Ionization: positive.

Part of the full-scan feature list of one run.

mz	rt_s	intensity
503.419	986	9.7e1
437.389	986	8.5e1
684.596	986	7.6e1
554.470	986	6.5e1
651.672	986	3.1e1
441.361	987	1.1e2
366.322	987	9.8e1
478.436	987	8.8e1
509.488	987	7.5e1
662.657	987	7.3e1
512.524	987	7.2e1
443.349	987	7.1e1
703.555	987	6.4e1
853.579	987	6.0e1
457.354	987	5.6e1
712.644	987	5.6e1
426.402	987	5.4e1
352.312	987	5.1e1
195.124	987	3.3e1
391.296	987	1.0e2
509.479	987	8.8e1
453.409	987	7.8e1
541.460	987	7.2e1
846.666	987	7.0e1
498.502	987	6.4e1
674.667	987	6.1e1
664.675	987	5.1e1
436.387	988	9.4e1
505.451	988	8.9e1
435.377	988	7.8e1
646.636	988	7.8e1
591.564	988	7.6e1
613.522	988	7.6e1
515.427	988	6.9e1
629.538	988	6.8e1
429.318	988	6.4e1
217.109	988	6.2e1
649.643	988	5.5e1
313.245	988	5.4e1
338.348	988	4.4e1
